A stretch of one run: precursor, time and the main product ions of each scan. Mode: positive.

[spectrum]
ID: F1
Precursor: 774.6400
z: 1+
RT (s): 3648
mz & Abundance \\
184.0171 & 100 \\
390.2710 & 12 \\
633.6208 & 15 \\
731.5116 & 6 \\

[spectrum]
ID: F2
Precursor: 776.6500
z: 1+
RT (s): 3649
mz & Abundance \\
183.9760 & 100 \\
184.9531 & 5 \\
385.2355 & 16 \\
387.3148 & 5 \\
390.2335 & 13 \\
392.2503 & 46 \\
577.5200 & 5 \\
591.5496 & 23 \\
635.5850 & 7 \\
758.5511 & 10 \\

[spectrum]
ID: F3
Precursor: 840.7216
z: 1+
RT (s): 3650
mz & Abundance \\
146.9804 & 19 \\
184.0718 & 100 \\
281.2990 & 4 \\
292.2973 & 48 \\
293.3009 & 18 \\
294.3040 & 5 \\
310.3070 & 4 \\
655.5531 & 11 \\
656.6235 & 14 \\
657.6293 & 65 \\
678.6754 & 4 \\
775.5325 & 5 \\
781.6216 & 22 \\

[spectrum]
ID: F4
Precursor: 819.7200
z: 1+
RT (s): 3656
mz & Abundance \\
184.0259 & 100 \\
185.0241 & 28 \\
186.0318 & 9 \\
634.6293 & 12 \\
673.7144 & 13 \\
695.6763 & 15 \\
696.6888 & 4 \\
760.6653 & 5 \\
801.7961 & 14 \\

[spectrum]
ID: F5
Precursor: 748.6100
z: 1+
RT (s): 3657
mz & Abundance \\
183.9868 & 100 \\
184.9783 & 9 \\
185.9924 & 4 \\
364.2274 & 66 \\
385.2473 & 25 \\
390.2488 & 5 \\
607.5656 & 18 \\
730.5096 & 13 \\

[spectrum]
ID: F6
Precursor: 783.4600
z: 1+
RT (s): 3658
mz & Abundance \\
184.0229 & 36 \\
340.0132 & 6 \\
342.0327 & 7 \\
389.3851 & 20 \\
390.3839 & 8 \\
391.4761 & 15 \\
407.4101 & 47 \\
408.4442 & 22 \\
409.4064 & 40 \\
599.5266 & 16 \\
600.5986 & 11 \\
723.5311 & 100 \\
724.5200 & 77 \\
765.8136 & 6 \\
766.4561 & 27 \\

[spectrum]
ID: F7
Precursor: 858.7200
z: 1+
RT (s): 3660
mz & Abundance \\
184.0010 & 100 \\
184.9941 & 19 \\
696.7027 & 37 \\

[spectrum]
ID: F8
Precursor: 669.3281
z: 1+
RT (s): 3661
mz & Abundance \\
295.2573 & 7 \\
650.7176 & 100 \\
651.6878 & 81 \\
652.3460 & 13 \\

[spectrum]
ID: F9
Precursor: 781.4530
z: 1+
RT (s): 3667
mz & Abundance \\
340.0311 & 10 \\
389.3835 & 40 \\
407.3938 & 100 \\
764.3265 & 32 \\

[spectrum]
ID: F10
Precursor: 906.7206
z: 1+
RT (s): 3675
mz & Abundance \\
183.9687 & 100 \\
185.0533 & 4 \\
605.6438 & 5 \\
607.6732 & 6 \\
646.5449 & 5 \\
765.6794 & 13 \\
847.7487 & 9 \\
889.8008 & 4 \\

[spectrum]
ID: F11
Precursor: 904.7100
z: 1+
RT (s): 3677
mz & Abundance \\
183.9740 & 100 \\
577.6301 & 5 \\
594.4910 & 5 \\
603.6309 & 8 \\
604.5521 & 5 \\
605.5562 & 15 \\
631.7409 & 5 \\
721.6826 & 5 \\
763.7038 & 18 \\
768.5844 & 19 \\
819.6381 & 5 \\
844.7253 & 7 \\
845.6565 & 77 \\
886.6264 & 9 \\
887.7730 & 13 \\

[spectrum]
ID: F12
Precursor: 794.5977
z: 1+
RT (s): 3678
mz & Abundance \\
184.0335 & 100 \\
264.2372 & 9 \\
521.4932 & 4 \\
523.5235 & 8 \\
614.6745 & 19 \\
632.7007 & 6 \\
647.7394 & 5 \\
648.7608 & 6 \\
653.5958 & 71 \\
669.6365 & 5 \\
670.7414 & 9 \\
735.5724 & 24 \\

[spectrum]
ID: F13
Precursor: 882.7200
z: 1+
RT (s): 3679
mz & Abundance \\
184.0718 & 100 \\
185.0753 & 11 \\
882.7192 & 16 \\

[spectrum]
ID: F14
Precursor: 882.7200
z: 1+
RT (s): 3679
mz & Abundance \\
184.0229 & 100 \\
185.0349 & 15 \\
186.0935 & 7 \\
282.9913 & 7 \\
551.5667 & 11 \\
591.6725 & 5 \\
622.6052 & 16 \\
623.5687 & 7 \\
625.5632 & 10 \\
741.7951 & 33 \\
795.5705 & 6 \\
823.7169 & 8 \\
826.6545 & 5 \\

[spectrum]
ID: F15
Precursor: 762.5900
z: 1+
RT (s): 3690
mz & Abundance \\
184.0040 & 100 \\
185.0015 & 24 \\
185.9876 & 9 \\
577.5239 & 18 \\
621.5995 & 16 \\

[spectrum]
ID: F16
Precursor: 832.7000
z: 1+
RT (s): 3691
mz & Abundance \\
183.9960 & 100 \\
185.0061 & 19 \\
690.6841 & 6 \\
691.6821 & 42 \\

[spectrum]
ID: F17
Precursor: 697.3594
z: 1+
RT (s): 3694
mz & Abundance \\
305.2350 & 7 \\
323.2630 & 47 \\
339.9523 & 13 \\
641.5376 & 12 \\
678.6865 & 85 \\
679.7167 & 100 \\
680.3482 & 42 \\

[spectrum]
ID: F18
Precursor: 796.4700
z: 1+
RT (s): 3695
mz & Abundance \\
184.0080 & 100 \\
185.0035 & 6 \\
339.9495 & 6 \\
403.4313 & 4 \\
404.3879 & 19 \\
421.4036 & 15 \\
422.4329 & 39 \\
523.4627 & 10 \\
537.4806 & 4 \\
551.6094 & 6 \\
615.6348 & 9 \\
616.6522 & 5 \\
655.5826 & 40 \\
736.6505 & 8 \\
737.5635 & 36 \\
778.7931 & 8 \\
779.4915 & 9 \\

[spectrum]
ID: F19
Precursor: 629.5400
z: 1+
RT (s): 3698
mz & Abundance \\
267.2223 & 5 \\
271.1836 & 11 \\
289.2010 & 6 \\
341.2744 & 100 \\
342.2752 & 42 \\
343.2794 & 24 \\
345.2506 & 27 \\
611.4783 & 4 \\

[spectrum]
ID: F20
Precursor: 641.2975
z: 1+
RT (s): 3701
mz & Abundance \\
255.2660 & 10 \\
267.2265 & 48 \\
283.2522 & 77 \\
284.3011 & 13 \\
311.2943 & 15 \\
340.0108 & 17 \\
585.4369 & 7 \\
622.6858 & 18 \\
624.1382 & 100 \\

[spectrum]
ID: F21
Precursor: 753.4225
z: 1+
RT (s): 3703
mz & Abundance \\
339.9717 & 16 \\
361.3419 & 44 \\
362.2628 & 12 \\
364.2428 & 6 \\
365.3347 & 6 \\
379.3765 & 100 \\
390.3539 & 4 \\
392.2859 & 38 \\
393.2768 & 39 \\
612.5671 & 8 \\
697.5911 & 5 \\
735.6584 & 18 \\
736.4305 & 41 \\

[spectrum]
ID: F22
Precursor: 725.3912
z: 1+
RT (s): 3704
mz & Abundance \\
253.9747 & 5 \\
333.3085 & 17 \\
339.9468 & 13 \\
351.3066 & 60 \\
361.2379 & 22 \\
362.2230 & 27 \\
364.2518 & 100 \\
365.2279 & 86 \\
601.5597 & 4 \\
627.5263 & 8 \\
666.4797 & 64 \\
682.4941 & 6 \\
706.9565 & 5 \\
707.5901 & 36 \\
708.3727 & 44 \\

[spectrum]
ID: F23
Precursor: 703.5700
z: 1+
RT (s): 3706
mz & Abundance \\
184.0243 & 100 \\
340.2845 & 4 \\
364.2369 & 17 \\
365.2492 & 16 \\
685.5872 & 19 \\

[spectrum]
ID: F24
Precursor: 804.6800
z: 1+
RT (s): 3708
mz & Abundance \\
184.0094 & 100 \\
184.9991 & 6 \\
420.3093 & 5 \\
605.5721 & 39 \\
619.6042 & 6 \\
663.6552 & 17 \\
745.5267 & 7 \\
786.5375 & 4 \\

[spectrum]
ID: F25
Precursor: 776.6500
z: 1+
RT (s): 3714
mz & Abundance \\
184.0228 & 100 \\
184.9824 & 6 \\
385.2385 & 24 \\
387.3305 & 8 \\
390.2484 & 20 \\
392.2748 & 77 \\
577.5572 & 8 \\
591.5559 & 32 \\
635.5518 & 11 \\
758.5831 & 16 \\

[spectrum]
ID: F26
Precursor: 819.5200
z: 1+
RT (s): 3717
mz & Abundance \\
184.0017 & 100 \\
184.9682 & 20 \\
186.0834 & 5 \\
321.9404 & 8 \\
445.4462 & 38 \\
463.4265 & 74 \\
634.6116 & 13 \\
673.7003 & 4 \\
678.6523 & 5 \\
695.5742 & 9 \\
759.5450 & 5 \\
760.5728 & 5 \\
800.8190 & 10 \\
801.8939 & 10 \\
802.6003 & 9 \\

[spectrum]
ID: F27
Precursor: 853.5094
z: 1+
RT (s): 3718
mz & Abundance \\
479.4774 & 100 \\
480.0916 & 5 \\
577.5573 & 7 \\
578.5662 & 8 \\
793.6492 & 26 \\
794.6522 & 16 \\
835.8730 & 9 \\
836.5044 & 94 \\

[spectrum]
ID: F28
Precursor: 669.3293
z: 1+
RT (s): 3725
mz & Abundance \\
277.2639 & 5 \\
283.2266 & 4 \\
295.2799 & 52 \\
340.0027 & 19 \\
544.6693 & 7 \\
545.5740 & 6 \\
650.6998 & 100 \\
651.6906 & 87 \\
652.3528 & 64 \\

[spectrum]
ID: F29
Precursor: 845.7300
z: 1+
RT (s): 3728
mz & Abundance \\
184.0221 & 100 \\
184.9948 & 25 \\
186.0153 & 6 \\
660.6270 & 17 \\
683.8096 & 7 \\
703.7452 & 4 \\
704.7084 & 79 \\
826.7755 & 6 \\
827.7625 & 38 \\

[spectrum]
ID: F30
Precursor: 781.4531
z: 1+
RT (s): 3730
mz & Abundance \\
184.0167 & 5 \\
339.9910 & 13 \\
389.3989 & 40 \\
392.2756 & 7 \\
393.3495 & 4 \\
407.3994 & 100 \\
640.6453 & 5 \\
656.6254 & 6 \\
721.5350 & 9 \\
722.5306 & 9 \\
763.8099 & 6 \\
764.4824 & 29 \\

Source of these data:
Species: Homo sapiens
Mass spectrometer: LTQ Orbitrap Velos
Preparation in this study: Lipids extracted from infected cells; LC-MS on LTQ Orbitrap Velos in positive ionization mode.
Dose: MOI 5
Strain: 2B4
Treatment: icSARS-CoV delta ORF6 mutant infection
Material: cells
Time: 48 h post-infection
Method: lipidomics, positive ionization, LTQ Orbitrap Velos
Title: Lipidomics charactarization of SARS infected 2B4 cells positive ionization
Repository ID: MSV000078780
